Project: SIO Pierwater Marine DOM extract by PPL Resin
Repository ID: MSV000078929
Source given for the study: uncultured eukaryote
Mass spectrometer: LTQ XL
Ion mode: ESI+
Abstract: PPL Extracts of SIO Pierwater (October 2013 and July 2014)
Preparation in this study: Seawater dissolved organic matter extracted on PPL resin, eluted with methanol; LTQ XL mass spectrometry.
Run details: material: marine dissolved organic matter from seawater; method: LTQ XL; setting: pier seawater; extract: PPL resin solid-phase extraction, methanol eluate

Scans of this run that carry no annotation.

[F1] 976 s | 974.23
799.460	5
845.570	23
846.611	9
869.472	5
885.692	6
897.548	6
899.568	11
911.610	14
912.674	7
913.516	10
914.596	8
923.480	8
928.798	5
929.572	20
930.521	12
937.383	18
938.555	11
941.529	100
942.528	48
943.599	7
955.531	64
956.545	35

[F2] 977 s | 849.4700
689.489	5
703.424	8
717.691	5
721.565	11
747.505	5
761.637	5
775.466	19
785.550	8
787.539	18
789.479	16
799.633	8
804.868	5
805.536	27
813.638	15
816.720	20
817.451	100
818.438	12
819.507	7
821.462	8
830.797	9
831.487	52
832.528	7

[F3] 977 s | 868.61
583.497	5
649.166	4
722.421	8
740.542	7
752.600	6
764.703	4
781.484	6
794.576	14
804.898	5
806.431	12
808.452	13
809.448	13
824.437	26
825.592	11
832.446	15
836.501	100
837.584	16
838.504	12
840.533	7
850.448	59
851.543	15
852.533	4

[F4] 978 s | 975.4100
843.517	8
846.603	8
847.658	23
857.576	9
898.669	10
899.504	8
900.707	11
901.608	16
912.543	11
913.587	15
914.699	14
915.516	13
930.670	31
931.701	27
938.470	18
939.543	19
942.629	96
943.565	100
944.553	9
945.536	11
956.571	60
957.574	72

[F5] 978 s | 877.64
717.335	7
749.583	14
761.439	6
775.457	6
789.506	8
801.533	7
803.502	23
813.274	7
815.522	12
817.525	13
818.668	7
827.483	9
832.997	9
833.655	26
834.640	7
841.536	14
845.440	100
846.529	17
847.564	8
849.468	7
859.521	76
860.455	19

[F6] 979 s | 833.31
705.450	14
719.535	10
729.464	7
745.663	7
758.462	10
759.426	21
769.468	7
771.524	17
773.539	25
783.589	15
787.539	7
788.560	14
789.517	35
795.472	7
796.625	9
797.507	15
800.509	55
801.479	100
802.686	9
803.530	8
814.539	37
815.514	77

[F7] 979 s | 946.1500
785.610	8
817.493	16
818.553	6
827.652	6
857.459	8
869.537	7
871.569	12
872.553	6
883.627	8
884.595	8
885.551	14
886.626	9
901.532	28
902.530	10
909.575	17
910.489	6
913.506	100
914.536	31
915.615	6
927.537	49
928.517	22
929.733	5

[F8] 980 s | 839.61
653.296	5
677.558	5
679.227	5
693.364	5
711.510	9
751.573	10
753.555	5
763.640	7
765.572	18
775.413	11
777.561	9
779.500	28
789.469	5
795.504	38
796.584	5
803.409	18
807.442	100
808.477	11
809.483	9
811.643	5
821.442	79
822.456	11

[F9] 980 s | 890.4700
762.582	11
788.501	7
798.535	6
813.785	8
815.854	8
816.542	14
826.362	7
830.592	29
845.766	16
846.522	31
847.424	9
854.058	10
854.725	10
857.757	54
858.518	100
859.482	27
860.514	24
861.420	7
862.519	9
871.592	19
872.534	77
873.454	14

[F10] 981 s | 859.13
726.467	10
730.588	14
755.447	11
770.496	12
783.476	11
784.422	15
785.493	15
795.747	11
796.535	16
797.537	16
798.532	20
799.477	20
809.458	13
814.626	37
815.412	23
822.475	14
823.427	13
826.500	100
827.454	89
828.670	11
840.464	77
841.517	66

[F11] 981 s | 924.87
796.601	14
797.566	9
836.520	7
848.616	7
850.721	10
851.531	7
860.609	12
862.679	12
864.554	18
865.495	16
874.493	8
879.516	7
880.568	26
881.606	12
888.575	18
892.534	100
893.498	50
894.585	12
896.481	7
897.445	8
906.549	62
907.469	38

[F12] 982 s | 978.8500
832.433	7
833.447	6
847.390	8
850.525	27
851.601	19
890.576	7
904.388	13
916.683	8
917.625	7
918.668	11
919.584	12
928.597	10
932.700	10
934.481	35
935.545	15
942.573	14
943.623	7
946.517	100
947.525	44
948.609	8
960.528	74
961.603	33

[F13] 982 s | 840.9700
712.493	12
713.519	10
751.640	8
752.546	12
766.659	18
767.507	19
778.503	15
779.598	11
780.514	18
781.502	27
790.414	9
795.658	9
796.561	41
797.542	28
804.534	16
805.476	11
808.491	100
809.465	65
810.496	8
812.483	9
822.485	86
823.433	52

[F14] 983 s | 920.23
747.606	5
787.527	7
791.620	16
831.601	6
845.578	13
846.584	6
855.433	9
857.616	14
858.679	6
859.607	18
860.531	9
869.409	9
875.592	23
876.586	12
883.577	22
884.602	7
887.486	100
888.511	45
889.633	9
891.620	6
901.490	60
902.607	31

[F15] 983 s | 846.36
659.571	6
718.501	10
758.622	10
770.600	6
771.492	12
772.521	16
783.503	6
784.540	18
785.443	8
786.533	17
795.830	6
796.681	8
801.671	20
802.610	33
809.747	21
810.548	8
813.511	64
814.482	100
815.568	20
827.547	29
828.479	54
829.628	8

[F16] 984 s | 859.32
727.647	11
731.391	15
757.656	8
769.462	10
783.456	14
784.569	12
785.474	27
787.511	14
797.511	17
799.542	34
814.644	24
815.488	39
822.708	17
823.644	15
826.547	53
827.508	100
828.499	10
830.973	8
831.650	8
840.581	43
841.458	71
842.568	12

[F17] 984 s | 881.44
595.499	10
679.397	7
737.432	8
738.515	23
753.580	14
777.559	7
779.664	9
793.462	13
807.479	20
819.559	16
821.540	35
831.434	12
837.590	35
845.291	19
848.728	38
849.533	100
850.526	8
851.520	9
853.630	7
862.755	27
863.554	70
864.623	7

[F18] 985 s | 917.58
757.511	6
771.482	7
789.497	18
801.321	5
829.516	5
837.465	6
841.575	8
843.546	12
853.607	7
855.446	11
857.561	13
858.609	5
873.585	30
881.533	16
884.875	12
885.556	100
886.518	8
887.637	9
889.548	6
899.515	75
900.472	9
917.584	6

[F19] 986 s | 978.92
850.375	21
851.420	13
876.553	5
904.529	10
905.555	9
914.448	9
916.609	9
917.554	10
918.616	12
919.514	10
928.510	8
934.558	24
935.685	14
941.579	7
942.607	16
943.580	10
946.488	100
947.548	55
948.751	10
949.717	9
960.521	59
961.513	29

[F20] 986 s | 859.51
713.384	9
715.579	6
731.521	18
757.532	6
771.543	12
773.456	6
783.557	7
785.578	15
795.441	10
797.548	12
799.326	21
809.363	15
813.327	6
815.549	37
823.514	20
826.850	14
827.456	100
828.380	11
829.505	8
831.489	6
841.506	79
842.594	12

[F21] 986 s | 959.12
830.456	16
831.576	19
879.631	6
883.677	6
884.456	10
885.537	14
895.645	8
896.622	7
897.729	7
898.651	10
899.523	10
908.749	8
914.613	21
915.566	16
922.720	11
923.757	8
926.496	100
927.557	65
928.448	8
929.635	6
940.572	44
941.578	41

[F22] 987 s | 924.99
796.574	16
797.590	19
807.538	5
850.568	7
851.481	10
856.541	6
861.462	6
862.511	8
863.489	8
864.530	9
865.511	12
875.508	6
879.872	6
880.661	16
881.547	17
888.477	14
889.561	13
892.487	100
893.534	74
906.536	54
907.486	47
908.477	5

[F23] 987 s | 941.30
812.530	15
813.580	25
823.595	7
837.737	6
864.550	8
866.533	8
867.634	18
876.517	10
877.720	7
879.665	12
880.575	9
881.623	11
891.422	6
896.534	24
897.591	28
904.618	17
905.564	14
908.498	100
909.526	87
911.639	7
922.516	70
923.477	58

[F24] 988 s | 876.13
620.409	5
715.532	5
747.580	16
757.562	8
787.612	7
799.453	7
801.569	14
811.550	5
813.593	11
814.688	7
815.569	20
816.650	9
825.534	6
831.520	30
832.542	15
839.565	14
843.447	100
844.471	28
845.514	7
846.682	8
857.482	58
858.544	23

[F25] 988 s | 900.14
739.571	5
771.551	21
781.511	5
809.697	6
811.605	9
825.527	16
826.660	7
835.491	7
837.556	7
838.691	5
839.519	16
840.516	6
849.633	9
855.541	32
856.519	19
863.566	19
867.484	100
868.484	34
869.629	9
871.453	6
881.547	71
882.535	25

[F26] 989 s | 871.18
710.583	7
742.534	15
743.626	15
782.447	8
795.511	8
796.535	15
797.476	19
808.524	9
809.517	15
810.616	10
811.513	19
820.481	7
821.468	8
826.543	23
827.581	31
834.573	23
835.624	19
838.445	100
839.524	95
841.655	7
852.483	67
853.442	62

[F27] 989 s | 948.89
803.507	7
820.518	18
821.540	17
860.465	6
873.502	8
874.479	15
875.549	12
884.413	7
886.518	9
887.576	10
888.537	12
889.498	16
898.551	8
904.570	20
905.548	16
912.550	18
913.531	15
915.971	10
916.590	100
917.524	59
930.553	71
931.617	39

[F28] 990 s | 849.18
603.524	7
720.470	9
721.509	17
731.410	7
772.652	7
773.413	8
774.380	13
775.591	16
786.401	8
787.507	12
788.535	15
789.513	13
802.400	8
804.556	25
805.517	27
812.540	17
813.519	17
816.489	87
817.471	100
819.607	8
830.479	56
831.475	66

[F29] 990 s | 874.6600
620.585	6
671.243	8
730.510	6
746.539	12
758.677	6
784.615	6
798.339	9
800.553	12
801.589	10
812.588	9
814.407	26
815.470	8
824.456	13
830.541	28
831.570	10
838.525	16
842.476	100
843.550	38
844.681	15
846.510	8
856.485	74
857.466	42

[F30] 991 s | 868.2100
621.603	5
739.445	15
740.553	9
779.699	7
791.578	5
792.519	5
793.632	13
794.690	5
805.568	9
806.515	9
807.494	15
808.576	7
817.476	6
823.508	22
824.560	15
831.642	15
832.561	7
835.558	100
836.541	48
837.799	5
849.578	63
850.544	31

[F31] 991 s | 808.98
680.430	15
681.479	7
720.498	8
733.580	7
734.443	26
735.588	13
746.414	16
747.375	10
748.506	12
749.546	13
758.495	9
763.522	7
764.496	27
765.475	22
772.526	16
773.382	7
776.437	100
777.443	54
778.480	11
781.619	8
790.511	71
791.497	42

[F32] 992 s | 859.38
517.244	7
713.587	7
729.503	6
731.563	12
755.384	8
783.302	11
784.560	6
785.584	16
795.621	6
797.613	14
799.605	18
801.604	6
809.590	7
814.995	14
815.629	28
823.537	20
826.736	44
827.555	100
828.569	9
831.342	11
840.834	29
841.593	62

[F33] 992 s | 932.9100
771.471	6
804.534	14
805.539	12
856.584	10
858.564	12
859.560	18
861.599	6
868.352	8
870.529	11
871.543	12
872.607	11
873.502	11
882.565	8
888.451	31
889.495	26
896.619	14
897.680	10
900.487	100
901.588	68
904.642	7
914.518	67
915.596	45

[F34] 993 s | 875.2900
729.539	7
746.715	8
747.633	16
757.435	7
771.455	7
799.499	9
801.545	10
810.533	7
811.522	8
812.658	9
813.521	10
814.597	7
815.592	16
825.475	11
830.471	18
831.569	26
838.555	10
839.495	21
842.468	63
843.474	100
856.469	43
857.465	67

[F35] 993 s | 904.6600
730.689	6
772.563	5
776.546	12
802.505	9
806.532	6
823.366	6
828.548	7
830.598	14
831.631	8
832.570	5
842.653	14
844.525	20
845.471	9
854.503	5
860.610	21
861.695	13
868.478	11
872.499	100
873.550	26
874.863	10
886.544	66
887.568	25

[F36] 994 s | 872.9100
713.464	8
741.576	8
744.710	13
745.464	8
785.489	8
798.596	8
799.484	9
810.464	11
811.546	9
812.498	21
813.396	13
822.808	7
827.786	11
828.574	33
829.457	22
834.563	7
836.485	14
837.477	11
840.475	100
841.489	74
854.437	69
855.541	39

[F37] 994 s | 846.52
718.496	18
719.450	6
742.570	7
758.394	6
770.361	8
771.528	6
772.498	14
784.488	13
785.505	6
786.515	14
787.549	11
796.547	13
802.435	29
803.391	15
808.577	7
810.481	16
813.926	42
814.562	100
815.498	29
827.805	10
828.473	74
829.471	23

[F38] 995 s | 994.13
865.476	28
866.606	8
889.575	6
905.582	6
913.593	6
919.579	11
929.546	8
931.474	8
932.588	6
933.585	9
934.501	6
943.578	6
949.509	24
950.615	15
957.557	12
958.639	7
961.505	100
962.562	38
964.614	5
965.655	5
975.534	61
976.549	41

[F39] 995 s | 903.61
771.435	4
775.569	16
801.574	6
813.796	5
815.532	6
817.570	5
829.448	15
839.582	5
841.546	15
843.436	18
845.528	4
853.433	7
858.925	6
859.528	28
860.391	4
865.406	4
867.487	17
871.490	100
872.600	6
873.569	7
885.496	64
886.608	9

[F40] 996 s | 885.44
739.440	9
753.447	9
756.786	7
757.579	13
767.447	7
781.489	7
783.334	7
797.473	14
809.619	7
811.574	19
823.508	15
825.513	26
835.543	7
840.638	8
841.494	37
849.692	15
852.776	28
853.533	100
854.563	10
855.690	7
866.793	29
867.589	57

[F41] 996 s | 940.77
754.495	6
781.545	7
793.634	6
812.604	22
822.540	6
866.434	9
867.339	5
876.499	10
877.497	7
878.541	14
879.640	12
880.592	13
881.571	11
882.486	6
896.328	24
897.691	10
904.489	23
908.494	100
909.430	29
910.605	6
922.516	61
923.582	27

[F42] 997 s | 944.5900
816.587	23
856.634	10
864.664	9
868.714	10
869.672	11
870.581	16
871.588	12
882.668	16
883.426	13
884.403	27
885.598	9
886.797	9
899.724	10
900.571	40
908.518	17
911.769	76
912.600	100
913.647	28
916.399	14
925.800	29
926.618	75
927.609	32

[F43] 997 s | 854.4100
621.536	9
708.573	8
726.595	16
737.617	10
751.892	10
766.721	11
776.418	8
779.491	11
780.414	18
790.615	10
792.601	15
793.695	9
794.504	17
809.663	16
810.639	33
818.646	15
821.584	51
822.493	100
823.513	18
835.552	39
836.472	72
837.512	8

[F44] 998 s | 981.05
848.343	10
852.592	18
853.498	12
892.477	9
906.730	8
907.751	7
918.574	9
919.563	10
920.551	21
921.661	16
930.543	8
934.461	9
935.947	8
936.685	23
937.587	15
944.509	18
945.583	14
948.485	100
949.593	67
951.629	9
962.532	58
963.565	41

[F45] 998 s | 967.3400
688.358	10
818.351	17
819.380	10
835.442	9
838.622	14
839.524	10
890.565	10
892.606	12
893.570	17
903.565	11
904.662	14
906.526	14
907.553	11
922.587	28
923.508	22
930.504	19
931.601	19
934.531	82
935.556	100
939.643	11
948.557	51
949.573	69

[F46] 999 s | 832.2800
704.465	9
717.345	7
729.401	8
743.654	10
757.555	25
758.534	16
759.639	8
769.625	9
770.615	14
771.569	16
772.519	16
782.493	8
787.477	26
788.527	30
793.471	7
795.637	16
796.626	11
799.487	100
800.531	80
801.540	13
813.525	61
814.549	62

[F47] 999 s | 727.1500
598.538	10
599.470	11
637.450	7
638.529	6
639.477	7
651.544	8
652.484	9
653.373	17
664.461	7
665.425	11
666.389	16
667.421	27
681.473	7
682.451	23
683.441	31
690.464	18
691.505	15
694.416	100
695.455	94
699.489	7
708.483	71
709.492	64

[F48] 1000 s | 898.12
769.504	15
770.574	6
809.456	6
821.483	5
823.489	11
824.522	6
833.582	7
835.555	11
836.533	8
837.485	13
838.350	6
847.505	6
848.538	5
853.561	29
854.621	14
861.475	14
862.648	10
865.510	100
866.512	51
867.553	7
879.453	68
880.497	27

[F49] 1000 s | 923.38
647.596	7
688.497	8
795.504	19
820.586	10
834.669	10
835.618	9
848.628	21
849.502	23
861.748	13
862.691	11
863.457	26
873.426	7
878.554	23
879.540	33
886.628	14
887.626	19
890.589	89
891.548	100
892.677	10
893.681	13
904.568	67
905.572	83

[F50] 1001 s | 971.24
824.712	8
827.432	8
838.523	8
839.590	9
842.599	17
843.596	14
896.770	13
897.666	17
908.593	13
909.622	12
910.466	13
911.597	19
920.506	21
926.556	32
927.540	31
934.592	21
935.551	18
938.507	100
939.512	82
940.711	8
952.519	71
953.565	67

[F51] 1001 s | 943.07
814.611	21
815.557	22
825.549	8
863.530	8
868.565	10
869.659	13
878.381	9
880.776	10
881.593	11
882.508	16
883.542	16
892.581	9
893.664	8
898.597	28
899.545	28
906.712	14
907.593	13
910.563	100
911.567	88
913.557	8
924.546	76
925.524	60

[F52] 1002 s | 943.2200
757.572	8
814.621	20
815.590	20
840.647	8
867.555	8
868.483	12
869.461	18
878.471	9
880.548	10
881.598	18
882.588	15
883.560	17
898.600	15
899.587	23
906.608	16
907.586	15
909.873	8
910.578	100
911.503	92
913.581	10
924.500	70
925.533	67

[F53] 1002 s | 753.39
621.422	10
625.498	11
635.488	5
649.506	6
651.297	7
665.502	6
678.652	6
679.456	19
691.512	14
693.403	27
703.544	7
708.477	7
709.492	29
716.747	5
717.535	14
720.514	27
721.385	100
722.351	6
723.588	9
734.568	30
735.473	57
736.391	5

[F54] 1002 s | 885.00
740.459	8
756.605	18
757.550	12
796.248	11
797.534	8
810.527	20
811.510	13
822.504	11
823.622	8
824.562	16
825.476	14
834.511	10
835.573	12
840.563	38
841.502	29
848.478	16
849.528	17
852.494	100
853.501	67
854.592	11
866.529	82
867.530	57

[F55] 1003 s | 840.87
679.442	7
708.600	9
712.542	12
713.467	11
751.224	7
764.381	7
766.530	13
767.602	21
776.383	7
778.608	11
779.523	8
780.573	24
781.590	11
790.462	7
796.391	31
797.550	26
804.488	16
805.582	8
808.393	100
809.475	68
822.443	68
823.434	44

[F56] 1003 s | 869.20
709.528	7
740.490	10
741.571	17
767.690	8
793.526	9
794.611	14
795.531	14
805.395	8
806.536	12
807.547	10
808.479	12
809.536	20
823.507	9
824.579	26
825.517	23
832.563	22
833.496	16
836.409	99
837.494	100
839.632	7
850.466	67
851.492	73

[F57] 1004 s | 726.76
581.438	7
598.466	12
599.427	14
639.440	7
650.518	8
651.452	8
652.475	8
653.426	15
664.381	9
665.409	14
666.427	16
667.430	23
676.562	7
682.518	23
683.442	22
690.417	17
691.458	13
694.412	100
695.423	74
697.424	8
708.462	71
709.462	61

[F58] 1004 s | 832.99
671.386	7
704.470	9
705.527	11
715.444	7
757.527	7
758.557	13
759.535	18
768.536	9
770.616	7
771.549	10
772.408	23
773.516	19
788.505	22
789.536	27
796.513	11
797.433	12
800.481	100
801.519	83
802.568	9
803.545	9
814.479	66
815.463	55

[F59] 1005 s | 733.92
587.367	5
605.407	12
606.422	7
645.447	5
646.537	5
657.531	5
659.451	11
660.495	5
669.358	5
671.486	9
672.581	6
673.481	13
674.486	7
683.395	7
689.327	34
690.483	17
697.372	10
698.496	5
701.378	100
702.421	46
715.466	60
716.416	30

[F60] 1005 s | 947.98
801.513	8
819.400	24
820.517	9
829.408	6
845.630	7
859.495	7
860.608	6
871.647	7
873.566	14
874.484	8
885.568	9
886.342	6
887.545	13
888.564	11
897.446	9
903.554	23
904.652	11
911.525	18
915.516	100
916.560	30
929.550	68
930.562	26
